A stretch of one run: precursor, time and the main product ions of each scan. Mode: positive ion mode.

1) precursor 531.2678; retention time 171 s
361.173(100);
171.074(30);
272.126(28);
360.156(23);
516.226(20);
388.203(19);
344.173(18);
375.126(18);
343.160(17);
245.081(17);
176.107(17);
314.174(17);
397.702(17);
197.125(16);
335.102(16);
526.962(16);
402.230(16);
159.075(15);
208.129(15);
157.095(15);
147.072(15);
213.081(15);
143.079(15);
457.195(15);
130.043(14);
145.102(14);
230.123(14);
377.189(14);
84.077(14);
101.068(14);
148.057(14);
371.053(14);
480.261(14);
191.099(14);
402.162(14);
394.185(13)

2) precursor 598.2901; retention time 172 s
513.237(100);
171.078(46);
513.742(43);
143.118(40);
514.235(27);
143.080(26);
428.707(24);
428.204(24);
86.059(20);
86.094(20);
242.112(20);
384.225(14);
430.191(13);
341.188(13);
515.193(13);
494.704(12);
138.060(12);
174.058(12);
456.227(12);
163.073(12);
412.222(12);
146.062(12);
136.058(11);
425.189(11);
429.196(11);
142.105(11);
190.086(11);
254.115(11);
284.173(11);
331.021(11);
457.816(11);
508.124(11);
512.849(11);
563.934(11);
595.263(11);
144.062(10)

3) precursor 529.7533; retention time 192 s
247.113(100);
217.122(69);
330.204(20);
496.244(19);
231.090(19);
111.995(19);
368.065(18);
439.226(18);
144.084(18);
346.123(18);
432.243(17);
272.125(17);
142.082(16);
199.104(16);
281.121(16);
357.160(16);
371.168(16);
423.739(16);
507.770(16);
214.096(15);
213.085(15);
433.211(15);
454.199(15);
497.236(15);
511.293(15);
182.125(14);
414.190(14);
223.113(14);
214.204(14);
261.083(14);
133.044(14);
235.068(13);
249.115(13);
130.096(13);
335.139(13);
267.159(13)

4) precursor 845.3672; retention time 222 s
341.147(100);
635.269(83);
470.188(73);
452.177(49);
551.241(37);
680.284(37);
636.265(32);
166.088(27);
637.277(27);
230.117(25);
373.140(25);
443.191(25);
231.115(24);
313.146(24);
213.087(22);
425.165(22);
423.187(21);
524.249(20);
453.162(19);
442.193(18);
617.247(18);
471.193(17);
356.121(17);
680.353(17);
681.289(16);
618.244(16);
120.083(16);
204.105(16);
286.058(15);
258.106(15);
626.731(15);
185.091(14);
406.173(14);
481.202(14);
167.965(14);
319.055(14)

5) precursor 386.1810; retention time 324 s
233.189(100);
234.192(12);
217.155(11);
101.022(7);
205.131(6);
222.910(6);
216.122(5);
133.099(5);
123.075(5);
145.045(5);
159.074(5);
197.120(5);
245.161(5);
99.046(5);
146.047(5);
218.157(5);
237.154(4);
284.184(4);
291.255(4);
249.943(4);
283.116(4);
248.904(4);
155.118(4);
184.000(4);
271.161(4);
233.079(4);
198.053(4);
202.099(3);
235.187(3);
242.947(3);
214.960(3);
280.128(3);
105.066(3);
112.117(3)

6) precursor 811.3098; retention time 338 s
425.137(100);
426.141(27);
427.137(16);
409.162(13);
184.075(7);
422.222(6);
528.926(6);
302.987(6);
428.149(5);
423.914(5);
769.942(5);
303.118(5);
681.026(5);
650.941(4);
448.123(4);
531.833(4);
321.093(4);
348.055(4);
651.225(4);
424.750(4);
540.172(4);
567.295(4);
789.078(4);
410.169(4);
423.272(4);
554.781(4);
693.030(4);
426.468(3);
642.842(3);
313.227(3);
456.868(3);
218.992(3);
521.242(3);
526.825(3);
311.071(3);
563.306(3)

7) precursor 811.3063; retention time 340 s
425.138(100);
426.141(34);
427.139(24);
427.169(13);
515.941(8);
184.071(7);
182.095(7);
433.003(7);
489.069(7);
742.252(6);
559.681(6);
216.148(6);
425.281(6);
577.080(6);
296.000(6);
425.222(5);
338.717(5);
374.022(5);
343.184(5);
649.111(5);
650.094(5);
206.877(5);
240.148(5);
423.208(5);
557.180(5);
410.173(5);
577.959(5);
600.735(5);
609.071(5);
424.971(4);
433.206(4);
443.134(4);
471.889(4);
721.853(4);
181.040(4);
293.202(4)

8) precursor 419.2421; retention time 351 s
419.243(100);
119.001(10);
280.923(9);
334.153(9);
105.072(9);
210.049(9);
86.054(9);
233.079(8);
273.937(8);
124.114(8);
228.119(8);
163.109(8);
259.086(8);
210.897(7);
216.962(7);
137.058(7);
232.115(7);
111.040(7);
245.155(6);
246.221(6);
262.015(6);
275.130(6);
317.063(6);
190.125(6);
309.999(6);
273.178(6);
304.005(6);
220.965(6);
211.139(5);
186.022(5);
361.054(5);
207.109(5);
349.109(4);
150.060(4);
260.913(4);
266.932(4)

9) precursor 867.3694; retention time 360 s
453.168(100);
454.174(30);
455.168(14);
456.168(9);
437.193(6);
438.196(3)

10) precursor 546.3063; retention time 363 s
119.084(100);
437.201(27);
135.078(19);
132.100(18);
491.138(17);
511.118(16);
107.089(16);
133.096(15);
156.935(14);
90.960(13);
161.008(13);
277.049(13);
453.157(13);
136.082(12);
483.009(12);
283.150(12);
295.084(12);
438.194(12);
111.044(12);
136.062(12);
458.241(12);
464.372(12);
185.009(11);
471.212(11);
98.973(11);
255.152(11);
87.108(11);
187.062(11);
425.118(11);
129.050(11);
295.152(11);
468.213(11);
117.070(10);
281.134(10);
428.074(10);
529.342(10)

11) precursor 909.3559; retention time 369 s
437.194(100);
438.195(43);
491.131(25);
495.151(23);
499.164(14);
497.148(12);
492.142(11);
440.206(9);
453.200(8);
496.156(8);
453.163(8);
264.269(7);
489.196(6);
491.235(6);
415.214(6);
490.130(6);
498.252(6);
341.321(5);
492.237(5);
493.348(5);
593.262(5);
403.227(5);
213.079(5);
359.018(5);
363.218(5);
439.203(5);
473.130(5);
361.002(5);
497.254(5);
130.139(5);
141.110(5);
515.140(5);
493.317(5);
500.246(5);
440.802(4);
476.353(4)

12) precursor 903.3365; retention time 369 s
489.135(100);
490.141(36);
491.135(27);
437.200(22);
438.201(15);
471.172(11);
411.483(11);
415.210(11);
832.275(11);
490.211(11);
509.144(11);
432.859(10);
491.200(9);
463.178(9);
901.176(9);
493.577(9);
472.192(8);
453.674(8);
493.130(8);
453.145(8);
183.114(8);
491.262(8);
339.296(8);
439.064(7);
414.214(7);
714.306(7);
281.140(6);
665.132(6);
507.153(6);
569.547(6);
138.024(6);
448.814(6);
313.921(6);
175.099(6);
198.087(6);
489.347(6)

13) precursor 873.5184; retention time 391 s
595.331(100);
596.334(54);
597.336(11);
539.268(11);
335.155(11);
317.137(5);
336.155(5);
354.167(4);
598.342(4);
184.070(4);
399.281(3);
305.250(3);
599.327(3);
556.698(3);
357.137(3);
357.204(3);
301.169(3);
454.771(3);
550.505(3);
571.997(3);
756.571(3);
323.172(3)

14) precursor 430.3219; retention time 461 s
430.325(100);
318.246(33);
283.270(31);
130.995(29);
268.278(29);
182.157(28);
194.993(28);
107.084(26);
136.113(25);
200.993(25);
407.220(24);
239.025(24);
87.097(23);
249.843(23);
269.977(23);
165.105(22);
136.928(22);
223.032(20);
216.119(20);
212.015(19);
336.151(19);
184.070(19);
205.194(18);
175.033(17);
354.313(17);
135.090(17);
413.263(17);
155.004(17);
339.212(16);
402.249(16);
334.218(15);
348.786(15);
403.190(15);
199.019(15);
124.997(14);
330.930(14)

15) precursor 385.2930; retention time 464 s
385.294(100);
324.327(25);
109.064(19);
325.333(13);
159.061(12);
79.084(9);
170.152(8);
145.047(8);
107.046(8);
109.027(7);
153.060(7);
191.107(7);
255.174(6);
184.079(6);
203.117(6);
250.163(6);
278.058(6);
85.099(6);
181.052(6);
217.107(6);
327.172(6);
125.057(5);
162.059(5);
198.072(5);
187.007(5);
206.100(5);
250.311(5);
314.307(5);
83.092(5);
338.147(5);
199.064(5);
331.215(5);
114.087(4);
141.067(4);
157.082(4);
110.061(4)

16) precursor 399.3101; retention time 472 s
399.308(100);
125.000(22);
184.076(20);
104.111(11);
184.815(10);
338.381(9);
339.222(9);
356.164(9);
183.113(9);
193.052(9);
363.346(9);
354.276(9);
78.103(9);
144.002(9);
181.045(8);
222.098(8);
129.072(8);
135.004(8);
239.080(8);
283.260(8);
309.278(8);
153.057(8);
159.024(8);
309.026(7);
322.226(7);
84.053(7);
137.063(7);
93.069(6);
215.027(6);
282.274(6);
296.301(6);
321.209(6);
363.028(6);
288.127(6);
368.350(6);
319.193(6)

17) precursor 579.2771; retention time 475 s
579.274(100);
576.413(20);
561.272(17);
562.262(15);
121.029(12);
119.084(12);
395.994(11);
311.254(11);
103.020(11);
517.314(10);
348.144(10);
313.269(10);
438.189(10);
208.000(9);
280.147(9);
140.075(9);
78.016(9);
395.353(9);
503.327(9);
576.488(9);
357.117(9);
238.024(9);
463.241(9);
345.124(8);
575.505(8);
133.069(8);
136.080(8);
434.257(8);
483.336(8);
576.357(8);
577.335(8);
303.135(8);
391.034(8);
412.056(8);
577.410(8);
109.094(7)

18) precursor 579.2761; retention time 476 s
579.279(100);
328.184(15);
184.071(15);
576.406(15);
576.341(15);
109.098(14);
208.000(13);
281.170(13);
101.002(12);
311.253(11);
445.197(11);
577.515(11);
348.163(11);
340.300(10);
119.081(10);
251.096(10);
225.139(10);
248.096(10);
270.281(10);
302.253(10);
296.328(9);
312.257(9);
372.662(9);
91.051(9);
559.265(8);
250.119(8);
259.934(8);
519.298(8);
263.246(8);
438.788(8);
162.064(8);
220.938(8);
492.217(8);
562.279(8);
521.382(7);
245.174(7)

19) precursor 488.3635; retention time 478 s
488.366(100);
486.292(68);
225.072(47);
165.095(33);
207.060(30);
368.892(27);
187.111(26);
224.117(26);
322.151(26);
343.236(26);
197.089(25);
179.066(24);
185.134(24);
213.111(24);
208.177(24);
374.156(23);
322.062(23);
432.408(23);
101.064(22);
170.793(22);
124.997(22);
181.099(22);
161.069(20);
427.264(20);
441.320(20);
486.361(20);
119.086(19);
299.980(19);
351.960(19);
486.505(19);
389.157(19);
469.332(19);
135.002(18);
426.279(18);
278.244(18);
306.157(18)

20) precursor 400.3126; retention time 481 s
400.311(100);
185.082(66);
321.208(55);
84.077(47);
224.906(40);
322.316(38);
146.095(37);
174.001(37);
81.069(36);
213.073(35);
184.072(33);
121.061(33);
110.066(32);
139.072(32);
217.026(31);
255.003(30);
285.117(30);
307.240(29);
125.053(28);
167.070(28);
339.223(27);
352.706(27);
137.049(27);
360.269(27);
136.076(26);
147.118(26);
183.097(24);
251.104(24);
112.119(23);
123.946(23);
154.058(22);
207.937(22);
244.101(22);
340.228(22);
187.952(22);
95.088(21)

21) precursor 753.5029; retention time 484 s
388.247(100);
389.250(20);
184.073(18);
390.249(10);
361.273(5);
276.120(5);
212.128(4);
194.116(4);
551.507(4)

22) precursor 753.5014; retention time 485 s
388.247(100);
184.074(68);
389.252(21);
361.277(21);
146.982(12);
95.082(8);
76.055(8);
211.113(7);
697.481(7);
328.288(7);
573.480(7);
271.825(7);
305.090(7);
98.979(7);
462.291(7);
119.086(7);
197.061(7);
265.245(7);
123.114(7);
696.512(7);
117.075(6);
384.251(6);
281.279(6);
388.339(6);
667.470(6);
212.125(6);
240.875(6);
274.114(6);
295.114(6);
452.226(6);
155.009(6);
241.070(6);
180.097(6);
138.052(6);
189.158(6);
339.292(6)

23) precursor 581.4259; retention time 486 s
302.210(100);
303.212(29);
395.369(16);
268.134(14);
478.322(14);
167.108(14);
408.345(13);
190.082(13);
183.059(12);
175.129(12);
255.149(12);
267.013(11);
162.050(11);
232.066(11);
304.213(10);
347.198(10);
409.336(10);
491.282(10);
498.342(10);
133.098(10);
275.168(10);
335.196(10);
409.364(10);
444.112(10);
106.030(10);
167.010(10);
302.139(10);
211.127(9);
316.153(9);
229.135(9);
483.243(9);
560.351(9);
343.283(9);
345.234(9);
137.046(9);
529.286(9)

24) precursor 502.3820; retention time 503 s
502.381(100);
183.932(24);
125.019(21);
185.082(21);
134.043(20);
238.076(19);
309.173(19);
168.040(18);
203.183(18);
163.045(18);
180.113(18);
197.083(17);
217.082(17);
360.152(17);
249.155(17);
336.709(17);
184.078(17);
500.394(17);
253.143(16);
348.326(15);
99.076(15);
189.117(15);
222.048(15);
401.178(15);
381.222(14);
214.142(14);
305.156(14);
165.051(13);
139.109(13);
240.065(13);
354.310(12);
371.340(12);
171.009(11);
151.079(11);
479.329(11);
249.121(10)

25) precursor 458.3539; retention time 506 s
458.351(100);
107.084(59);
101.068(58);
397.106(57);
412.447(55);
435.409(54);
179.037(52);
137.042(51);
382.356(50);
185.064(48);
168.084(47);
343.243(46);
390.263(46);
139.079(43);
298.144(41);
177.069(40);
170.061(40);
455.071(39);
127.072(38);
197.131(38);
230.162(38);
139.095(37);
282.280(37);
233.154(36);
256.112(36);
184.075(36);
208.126(36);
220.076(35);
223.153(35);
265.249(35);
103.052(33);
124.935(33);
369.239(33);
178.094(32);
359.329(32);
352.124(31)

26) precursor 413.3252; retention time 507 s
413.325(100);
136.928(12);
265.272(9);
95.084(9);
193.102(8);
259.188(8);
179.063(8);
321.218(8);
119.083(8);
98.979(8);
226.034(7);
99.058(7);
213.140(7);
319.215(7);
265.204(6);
310.202(6);
327.076(6);
218.122(6);
193.204(6);
216.028(6);
342.246(6);
331.147(6);
161.064(5);
356.265(5);
349.250(5);
230.147(5);
295.200(3)

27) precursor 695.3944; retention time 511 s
695.398(100);
184.072(19);
693.419(14);
540.436(12);
551.529(12);
112.129(12);
552.532(11);
693.601(11);
677.457(10);
285.305(10);
377.116(10);
310.305(10);
552.497(9);
227.130(9);
647.442(9);
252.189(9);
325.181(9);
255.159(9);
199.062(8);
319.169(8);
496.235(8);
337.274(8);
392.266(8);
453.369(8);
534.528(8);
611.247(8);
663.365(8);
692.367(8);
349.243(8);
553.545(8);
366.168(8);
369.228(8);
191.132(7);
258.089(7);
293.223(7);
421.336(7)

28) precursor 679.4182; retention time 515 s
679.419(100);
184.072(31);
267.120(5);
324.189(5);
325.193(5);
677.406(4);
434.190(4);
185.076(4);
323.187(4);
472.245(4);
479.250(3);
621.348(3);
151.067(3);
313.280(3);
125.001(3);
220.179(3);
163.105(3);
135.076(3);
184.106(3);
247.098(3);
525.238(3);
268.124(3);
388.342(3);
676.492(3);
86.090(2);
416.174(2);
534.337(2);
379.996(2);
427.252(2);
223.065(2);
342.117(2);
441.307(2);
150.089(2);
389.302(2);
655.228(2);
232.103(2)

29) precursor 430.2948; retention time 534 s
430.295(100);
318.167(54);
427.352(20);
184.071(18);
149.056(17);
180.003(17);
422.090(15);
93.065(15);
120.103(15);
125.059(15);
149.111(15);
167.069(15);
202.116(15);
262.108(14);
116.993(14);
121.103(13);
107.082(13);
319.183(12);
120.077(12);
124.997(12);
167.009(12);
330.283(12);
428.407(12);
109.069(12);
181.021(12);
258.014(12);
177.164(11);
181.083(11);
332.193(11);
190.997(11);
151.199(11);
170.185(11);
185.001(11);
312.305(11);
121.063(11);
247.241(11)

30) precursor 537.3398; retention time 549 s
537.337(100);
535.322(65);
236.132(36);
425.220(31);
169.086(26);
213.074(25);
365.207(22);
477.328(21);
167.070(21);
237.074(21);
123.077(18);
335.677(18);
180.108(17);
182.812(17);
184.105(17);
282.280(15);
45.944(15);
211.119(15);
299.304(15);
93.067(14);
148.108(14);
150.089(14);
433.322(14);
193.048(14);
278.141(14);
109.098(14);
214.081(14);
107.044(13);
231.878(13);
150.067(13);
363.178(13);
121.064(12);
266.153(12);
369.220(12);
184.075(12);
253.203(12)

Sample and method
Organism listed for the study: Homo sapiens
Acquired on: maXis
Study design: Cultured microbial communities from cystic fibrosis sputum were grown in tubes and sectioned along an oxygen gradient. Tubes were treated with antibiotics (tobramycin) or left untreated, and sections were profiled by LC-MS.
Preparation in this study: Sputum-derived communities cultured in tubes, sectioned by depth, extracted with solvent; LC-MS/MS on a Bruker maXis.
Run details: material: sputum culture section
Data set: 3D WinCF Tubes
Accession: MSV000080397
